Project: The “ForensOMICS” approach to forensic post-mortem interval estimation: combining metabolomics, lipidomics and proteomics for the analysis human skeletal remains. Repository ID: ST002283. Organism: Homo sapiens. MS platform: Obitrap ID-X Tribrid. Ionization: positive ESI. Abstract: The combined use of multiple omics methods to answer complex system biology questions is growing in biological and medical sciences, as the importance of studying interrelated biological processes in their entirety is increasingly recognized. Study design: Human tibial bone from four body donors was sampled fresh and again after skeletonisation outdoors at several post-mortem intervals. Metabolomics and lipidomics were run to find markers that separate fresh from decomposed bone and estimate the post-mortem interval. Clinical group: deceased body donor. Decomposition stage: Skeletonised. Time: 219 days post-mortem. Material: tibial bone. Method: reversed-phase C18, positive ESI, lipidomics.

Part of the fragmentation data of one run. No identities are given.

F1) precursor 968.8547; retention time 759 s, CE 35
ProductMz	RA (%)
106.9993	36.2
115.1170	33.5
119.0645	35.6
120.8423	38.2
121.8751	45.0
123.1162	45.6
125.0993	40.3
141.1460	44.0
149.9045	56.8
151.9670	46.9
151.9746	49.7
152.1515	60.9
229.8712	57.6
459.4926	62.9
724.9915	66.8
762.3944	58.1
968.8616	100.0

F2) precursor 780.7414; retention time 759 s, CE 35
ProductMz	RA (%)
91.0353	19.2
92.9800	16.0
93.9621	16.0
109.8447	22.8
124.9882	21.9
281.7071	32.6
301.0460	33.8
507.4751	61.5
509.4902	53.4
521.4931	100.0
532.1456	37.2
535.5095	45.8
569.9775	34.8
578.7932	35.7
697.8628	44.8

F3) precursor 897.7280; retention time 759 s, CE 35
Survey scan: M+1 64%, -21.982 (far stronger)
ProductMz	RA (%)
203.0672	4.6
451.3542	9.9
469.3643	100.0
897.7258	5.4

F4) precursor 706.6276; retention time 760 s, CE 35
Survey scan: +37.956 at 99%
ProductMz	RA (%)
95.9801	0.8
99.1335	0.8
108.0610	0.8
148.9343	0.8
229.1305	0.9
283.6982	1.1
307.2091	0.9
370.2403	1.0
394.7122	1.0
706.6281	100.0

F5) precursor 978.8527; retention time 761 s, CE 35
ProductMz	RA (%)
98.8739	35.5
117.8863	39.6
165.0907	100.0
209.9625	53.8
256.9903	65.3
274.6954	64.6
977.2502	74.5

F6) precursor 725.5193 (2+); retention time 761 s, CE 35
ProductMz	RA (%)
133.0858	17.8
136.3734	9.6
151.0912	8.5
173.4574	100.0
173.4666	38.1
242.6508	13.6
320.9283	13.3
383.8571	10.7
727.7545	24.2
1129.6860	11.5
1207.0271	13.8
1225.2659	12.2

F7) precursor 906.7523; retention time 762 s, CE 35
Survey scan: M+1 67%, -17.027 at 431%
ProductMz	RA (%)
161.0955	5.4
163.1113	4.3
165.0905	24.7
191.1058	4.2
401.3419	4.4
429.3723	100.0
443.3519	10.0
447.3836	7.1
835.8262	13.3
853.8347	9.4
906.7581	8.9

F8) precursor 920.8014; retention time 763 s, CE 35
ProductMz	RA (%)
165.0906	100.0
429.3720	61.5
430.3758	5.0
447.3831	4.7

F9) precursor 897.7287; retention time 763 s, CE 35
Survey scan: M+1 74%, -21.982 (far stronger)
ProductMz	RA (%)
203.0673	4.2
451.3537	12.1
469.3644	100.0
897.7264	5.2

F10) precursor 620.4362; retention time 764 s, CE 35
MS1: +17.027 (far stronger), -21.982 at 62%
ProductMz	RA (%)
89.0594	60.5
90.1101	16.2
100.9241	17.3
121.0648	17.5
133.0856	34.9
151.0197	17.3
206.1769	18.5
233.1892	26.8
270.0379	18.6
277.2162	30.4
509.1501	23.5
532.9510	17.5
603.4089	57.8
608.0344	19.3
620.4409	100.0

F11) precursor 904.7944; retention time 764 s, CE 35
ProductMz	RA (%)
133.0856	10.0
161.0957	100.0
203.1064	49.3
217.1584	19.2
259.1693	8.8
529.4620	43.5
545.4551	6.4
887.6627	6.7

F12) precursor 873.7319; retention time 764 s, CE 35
ProductMz	RA (%)
101.0662	5.6
131.0455	6.4
142.8906	6.7
165.0907	29.3
185.1580	7.5
234.8548	8.6
283.1320	10.7
301.8575	9.2
422.3646	9.6
427.3561	22.6
480.2363	8.5
502.1021	9.0
549.4294	100.0
581.4517	10.8
646.1310	10.3
873.7302	29.8

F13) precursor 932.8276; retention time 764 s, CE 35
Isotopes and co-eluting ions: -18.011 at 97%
ProductMz	RA (%)
165.0907	100.0
191.1064	7.1
205.1225	5.4
429.3730	94.9
443.3530	12.2
447.3835	4.6

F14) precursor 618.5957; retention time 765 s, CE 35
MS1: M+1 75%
ProductMz	RA (%)
113.8955	1.2
133.0859	1.5
141.1572	1.4
281.9734	1.6
330.3313	1.5
378.1806	1.5
481.9008	1.7
618.5963	100.0

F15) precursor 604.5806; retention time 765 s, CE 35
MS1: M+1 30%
ProductMz	RA (%)
89.0592	1.5
90.1069	1.2
134.8411	1.1
152.0777	1.3
177.1272	1.8
259.3033	1.4
279.9788	1.2
289.9705	1.2
604.5811	100.0

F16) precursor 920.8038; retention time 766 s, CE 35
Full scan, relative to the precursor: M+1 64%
ProductMz	RA (%)
165.0907	100.0
205.1219	4.6
429.3722	61.1
447.3828	5.0

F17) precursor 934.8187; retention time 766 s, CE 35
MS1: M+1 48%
ProductMz	RA (%)
98.0665	10.8
133.0856	24.1
133.9819	14.1
165.0906	100.0
166.0940	36.6
186.8479	15.5
429.3725	40.0
430.3769	56.9
431.3799	21.1
514.6599	21.1
736.6705	20.3
909.5466	21.6

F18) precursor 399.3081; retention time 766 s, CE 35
ProductMz	RA (%)
64.0215	14.7
71.9903	15.4
100.8942	16.2
101.0595	24.3
129.0541	18.5
296.2953	28.1
399.3081	100.0

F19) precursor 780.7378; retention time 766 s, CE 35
ProductMz	RA (%)
85.1010	19.3
94.9511	19.6
128.0972	27.8
180.1859	31.8
184.8058	31.5
251.8177	38.3
523.4727	71.9
537.4864	100.0
645.4672	39.0
661.9306	40.5
739.3450	43.2

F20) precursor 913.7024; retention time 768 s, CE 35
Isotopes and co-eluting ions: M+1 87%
ProductMz	RA (%)
118.9002	8.2
126.8786	7.8
167.8207	9.7
180.1741	10.7
194.7679	10.2
221.9804	11.6
264.2686	14.9
485.3388	100.0
506.0100	13.6
560.0585	11.5
913.7044	25.7

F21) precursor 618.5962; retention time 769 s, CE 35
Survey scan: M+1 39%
ProductMz	RA (%)
89.0594	2.8
162.0969	1.8
189.0795	1.7
242.2566	1.7
509.1108	2.1
539.0670	1.7
618.5966	100.0

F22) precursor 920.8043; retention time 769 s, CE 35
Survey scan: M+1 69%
ProductMz	RA (%)
165.0907	100.0
429.3721	63.1
447.3827	6.0

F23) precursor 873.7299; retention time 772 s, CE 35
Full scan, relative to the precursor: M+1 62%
ProductMz	RA (%)
132.9406	6.8
135.9220	9.1
165.0907	29.7
170.9163	7.1
175.0750	8.3
264.2681	14.7
283.1323	12.4
377.8918	9.8
427.3562	64.5
549.4294	100.0
638.4308	10.2
873.7197	32.7

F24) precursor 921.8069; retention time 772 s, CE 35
ProductMz	RA (%)
95.0853	4.6
104.0457	4.6
108.1292	4.2
133.0855	7.8
134.1161	5.5
165.0905	100.0
166.0938	13.6
174.1523	7.2
256.7240	7.9
392.6516	8.4
429.3718	31.1
430.3755	35.1
452.7892	8.2
554.1351	7.9

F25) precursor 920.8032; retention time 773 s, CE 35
ProductMz	RA (%)
124.9311	4.2
133.0855	18.8
139.0656	4.8
147.9390	4.8
165.0906	100.0
182.0457	5.5
193.9969	5.9
302.8665	6.7
407.3768	6.3
429.3723	63.9
442.7441	6.9
464.2344	7.0
576.3519	6.3
606.5767	6.8
682.3253	8.1
792.6631	7.0
801.0295	6.6
849.8414	17.2
867.8503	9.9

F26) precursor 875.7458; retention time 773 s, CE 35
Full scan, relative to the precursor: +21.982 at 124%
ProductMz	RA (%)
165.0907	100.0
429.3723	51.7
447.3827	6.5
577.5179	10.5
603.5350	5.7

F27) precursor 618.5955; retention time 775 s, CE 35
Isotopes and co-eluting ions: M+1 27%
ProductMz	RA (%)
90.9244	0.8
120.1190	0.7
135.1203	0.7
148.0647	0.8
181.1868	0.8
259.8677	0.8
556.0880	0.8
618.5963	100.0

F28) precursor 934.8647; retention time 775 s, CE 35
ProductMz	RA (%)
95.0852	33.4
99.1017	29.5
109.1008	31.3
122.1073	40.0
156.8932	63.3
162.1431	47.0
163.0818	51.4
165.0914	59.2
225.1320	59.6
393.7647	64.9
505.5080	65.7
863.8511	100.0
881.8643	77.2
916.2289	70.0

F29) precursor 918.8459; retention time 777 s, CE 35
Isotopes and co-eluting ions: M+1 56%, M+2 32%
ProductMz	RA (%)
109.9154	38.9
127.1248	49.6
152.1140	57.9
160.8781	49.5
382.8383	77.5
549.4324	72.2
636.7894	70.0
836.0769	79.3
850.0115	68.9
888.8336	75.3
918.8539	100.0

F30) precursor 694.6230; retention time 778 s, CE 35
ProductMz	RA (%)
144.1143	0.7
249.2735	0.6
255.8773	0.6
283.6859	0.7
374.2762	0.7
399.6646	0.7
484.4675	0.8
546.4240	0.7
555.2517	0.7
694.6272	100.0

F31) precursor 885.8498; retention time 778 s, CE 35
ProductMz	RA (%)
103.0173	0.7
121.9545	0.9
192.9049	0.9
207.8976	1.1
275.0965	1.0
282.2808	1.1
341.1526	1.1
807.3737	1.2
885.8511	100.0

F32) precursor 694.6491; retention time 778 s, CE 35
ProductMz	RA (%)
405.6791	94.1
480.4853	100.0
614.2753	99.5
653.4930	93.9

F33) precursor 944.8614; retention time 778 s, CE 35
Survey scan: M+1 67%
ProductMz	RA (%)
95.0090	44.9
95.1023	52.0
121.9928	76.5
303.3698	87.9
379.0090	97.9
944.8679	100.0

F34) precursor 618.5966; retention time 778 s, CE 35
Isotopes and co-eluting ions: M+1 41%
ProductMz	RA (%)
79.9601	1.6
92.8379	1.9
131.4604	1.6
147.3300	1.6
147.3487	3.1
147.3587	6.0
147.3681	2.6
173.4561	6.5
173.4655	5.3
361.7467	1.6
437.5516	2.0
618.5989	100.0

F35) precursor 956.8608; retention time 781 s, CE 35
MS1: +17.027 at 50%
ProductMz	RA (%)
119.0850	62.6
197.0670	77.6
204.7570	77.4
373.6618	99.5
529.8607	90.2
531.2060	100.0
541.0281	93.5
557.8348	99.8

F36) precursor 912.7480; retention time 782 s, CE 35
ProductMz	RA (%)
142.9421	28.2
163.9760	34.1
220.7869	36.4
264.2691	57.4
278.7964	47.6
283.1743	39.4
348.7370	44.7
536.7906	47.6
645.8290	47.8
646.9594	41.8
688.5413	42.6
912.7551	100.0

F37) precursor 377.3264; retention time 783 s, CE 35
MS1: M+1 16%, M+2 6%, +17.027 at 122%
ProductMz	RA (%)
71.0853	49.7
73.0282	50.9
74.0634	28.4
85.1009	36.0
89.0593	100.0
125.1468	29.5
151.0963	63.0
192.0463	29.7
195.1225	32.7
204.0240	31.4
221.8213	29.3
256.2604	29.9
261.1678	29.3

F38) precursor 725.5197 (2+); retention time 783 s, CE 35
ProductMz	RA (%)
133.0858	15.0
138.0085	9.3
145.4432	8.5
147.1730	9.8
147.4369	8.6
149.0474	8.1
160.5375	11.5
164.6679	9.9
173.4563	100.0
173.4659	84.0
177.1123	12.2
179.7920	9.1
192.7462	10.7
229.0923	10.9
239.5471	9.5
242.2018	10.0
407.6709	12.2
573.2289	13.2
727.6655	33.3
727.7495	32.7
1059.7495	13.2

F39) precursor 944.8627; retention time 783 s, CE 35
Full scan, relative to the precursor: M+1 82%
ProductMz	RA (%)
118.1297	56.7
264.7180	78.7
309.1095	91.5
435.3211	83.2
437.0889	91.7
475.1867	95.1
747.9367	100.0
875.4713	98.2
944.8718	94.5

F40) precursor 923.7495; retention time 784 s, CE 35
ProductMz	RA (%)
96.0233	13.7
113.9139	14.4
117.0903	17.2
133.0856	100.0
162.8759	17.2
177.1119	45.9
258.9748	22.2
266.1681	24.5
315.7278	23.6
337.1915	22.4
391.9731	20.6
412.1633	24.2
734.5010	27.6
810.5088	24.0
906.6484	28.3

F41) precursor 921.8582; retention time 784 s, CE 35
ProductMz	RA (%)
103.9889	34.6
108.8645	40.6
109.1009	58.1
133.0857	100.0
144.8412	46.0
151.0493	50.0
152.0722	45.5
165.0907	93.0
247.0971	56.5
250.8874	63.0
315.1414	57.5
369.2944	67.4
448.3583	65.3
479.3380	59.5
493.3500	71.5
499.0872	69.2
547.3923	67.8
704.6173	65.5
904.6658	70.4
905.1169	73.0

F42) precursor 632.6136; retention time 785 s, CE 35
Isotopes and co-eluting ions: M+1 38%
ProductMz	RA (%)
88.8952	1.2
95.0273	1.3
102.9936	1.6
141.1798	1.5
147.8934	1.6
175.0280	1.4
356.6808	1.4
527.7979	1.6
563.7707	1.6
632.6120	100.0

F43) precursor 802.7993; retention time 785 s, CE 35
ProductMz	RA (%)
95.0853	100.0
97.1010	51.7
109.1011	39.0
111.1167	34.8
120.0982	34.0
135.1165	43.0
350.8032	41.5
379.4654	42.7
749.7531	78.4
767.7607	52.0
771.1036	39.4

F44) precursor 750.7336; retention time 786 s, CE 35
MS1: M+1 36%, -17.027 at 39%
ProductMz	RA (%)
95.0856	39.6
97.1010	96.8
136.8847	47.4
154.8619	61.9
155.9207	52.7
196.1267	66.7
216.8535	68.4
247.2412	73.6
250.7548	65.9
270.7391	77.6
355.8425	78.7
365.4250	73.1
415.3211	66.6
420.1850	70.9
423.4915	73.8
629.9076	84.6
637.6927	82.2
650.7023	70.5
709.3821	100.0
713.1774	81.1

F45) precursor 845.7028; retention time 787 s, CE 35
ProductMz	RA (%)
94.9742	5.0
110.9712	5.0
136.1558	5.2
143.8693	5.6
159.9379	5.2
165.0545	6.0
181.0492	35.6
221.0805	11.5
302.9350	7.3
427.3210	8.1
434.9405	6.8
445.3311	100.0
466.4228	6.8
466.4630	10.3
492.7817	6.9
502.5994	8.9
646.0029	7.6
654.3346	8.3
692.5024	9.3
744.2402	7.5

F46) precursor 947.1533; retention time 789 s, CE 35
ProductMz	RA (%)
106.8937	43.1
122.1025	50.7
127.8419	51.9
131.9782	45.7
136.0007	52.2
139.8830	75.5
165.0902	65.5
488.2093	79.5
691.5972	100.0

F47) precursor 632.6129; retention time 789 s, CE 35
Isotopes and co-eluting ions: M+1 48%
ProductMz	RA (%)
203.9245	3.2
393.9021	4.0
616.8853	3.3
632.6115	100.0

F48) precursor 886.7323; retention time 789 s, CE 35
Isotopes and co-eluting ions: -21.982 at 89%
ProductMz	RA (%)
101.0618	12.7
104.0481	14.3
136.9628	22.3
274.2874	24.4
418.0935	27.3
500.3883	100.0
512.9377	27.9
587.5367	47.6
589.5568	55.1
700.2201	27.1
779.1187	30.2
826.6975	30.4

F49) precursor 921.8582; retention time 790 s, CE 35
ProductMz	RA (%)
95.0852	61.3
101.1315	46.4
105.0485	46.4
110.1016	50.5
130.9836	73.2
142.8144	73.6
161.0877	62.6
165.0908	100.0
436.4545	86.1
695.3938	86.6
702.5870	86.7

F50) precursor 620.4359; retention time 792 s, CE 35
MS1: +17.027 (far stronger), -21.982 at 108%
ProductMz	RA (%)
89.0594	75.4
133.0855	72.2
166.8806	21.7
171.1087	24.4
177.1277	22.5
179.1222	22.2
227.2006	28.8
228.8414	25.6
233.1893	35.8
250.0321	21.0
277.2150	46.8
361.8505	21.7
560.5347	27.8
592.5449	23.5
603.4091	51.3
604.6666	23.2
620.4396	100.0

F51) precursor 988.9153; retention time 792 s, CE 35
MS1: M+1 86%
ProductMz	RA (%)
107.0852	82.3
109.1007	100.0
121.1010	80.9
147.9433	70.9
149.1865	56.2
249.1312	77.3
269.7563	81.8
277.1723	66.5
293.0835	69.4
302.7018	72.0
493.9447	84.9
860.4672	85.8
889.3762	91.5

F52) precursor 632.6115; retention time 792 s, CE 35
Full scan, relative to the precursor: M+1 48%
ProductMz	RA (%)
108.8553	1.0
116.9548	1.2
123.8480	1.1
134.1480	1.1
162.0798	1.2
197.1523	1.1
209.8270	0.9
210.8392	1.0
212.0883	1.1
248.1571	1.1
275.9753	1.1
306.0558	1.3
363.9958	1.2
372.3661	1.2
632.6121	100.0

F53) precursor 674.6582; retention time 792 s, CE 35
ProductMz	RA (%)
89.0593	1.8
96.0235	0.7
103.0622	0.7
104.0618	0.7
107.9573	0.7
119.9977	0.7
130.1204	0.7
133.0855	1.6
230.9244	0.7
613.2802	0.7
613.3484	0.8
674.6586	100.0

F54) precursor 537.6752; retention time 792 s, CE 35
ProductMz	RA (%)
89.0595	16.0
244.7552	9.0
281.2944	22.4
282.2788	100.0
299.3048	16.1
488.9626	10.6

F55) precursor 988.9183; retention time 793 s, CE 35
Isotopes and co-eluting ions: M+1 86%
ProductMz	RA (%)
103.0178	54.8
107.0852	75.5
110.1045	56.0
121.1002	69.0
130.9337	69.0
131.1262	66.4
175.8434	77.1
193.0001	76.4
778.4901	100.0

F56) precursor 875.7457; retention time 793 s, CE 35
ProductMz	RA (%)
98.0347	9.3
106.9073	8.1
129.1505	10.5
131.0029	9.3
138.1745	11.5
141.9625	13.2
165.0907	97.5
166.0940	20.3
191.0318	12.9
263.9639	13.5
264.2675	16.0
429.3720	100.0
487.9477	15.9
578.5178	17.8
704.4070	16.3

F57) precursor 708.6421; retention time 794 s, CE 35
ProductMz	RA (%)
89.0599	1.7
133.0863	1.3
227.2018	2.9
251.0481	1.3
327.0797	6.8
383.1437	11.1
439.2062	18.0
495.2693	31.3
551.3319	16.9
607.3947	19.6
663.4579	30.1
708.6482	100.0

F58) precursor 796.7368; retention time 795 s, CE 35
ProductMz	RA (%)
89.0595	11.9
96.9113	10.0
109.9962	12.4
182.8140	16.0
227.2007	29.5
406.9010	17.2
416.7106	19.5
523.4708	81.3
523.5080	100.0
537.4858	38.7
537.5266	33.0
551.5020	62.5

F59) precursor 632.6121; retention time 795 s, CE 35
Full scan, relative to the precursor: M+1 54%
ProductMz	RA (%)
103.8955	0.5
112.8772	0.5
112.9385	0.5
182.0697	0.6
281.1866	0.5
399.4077	0.6
573.2745	0.6
575.5393	0.6
596.2819	0.6
632.6121	100.0

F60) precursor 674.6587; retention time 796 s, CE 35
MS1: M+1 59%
ProductMz	RA (%)
87.0840	1.0
89.0593	3.9
99.0892	1.0
102.9977	1.0
117.9948	1.1
133.0856	3.0
233.9336	1.0
350.9225	1.1
397.7821	1.1
674.6586	100.0

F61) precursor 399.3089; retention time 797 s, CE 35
ProductMz	RA (%)
71.1030	8.6
113.9456	7.4
129.0543	9.9
167.8752	8.8
194.8479	8.2
296.2946	21.5
312.2626	8.6
399.3081	100.0

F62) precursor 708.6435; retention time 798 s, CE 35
ProductMz	RA (%)
89.0599	2.2
227.2017	4.4
327.0801	7.4
383.1439	11.7
439.2063	23.3
495.2693	42.5
551.3323	17.8
607.3949	26.7
663.4583	35.1
708.6487	100.0

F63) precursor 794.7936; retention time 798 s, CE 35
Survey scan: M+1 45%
ProductMz	RA (%)
139.9106	59.5
147.9186	46.6
189.0136	56.2
232.0581	64.1
234.9219	54.6
521.4924	100.0
531.5402	68.9
614.3157	90.3
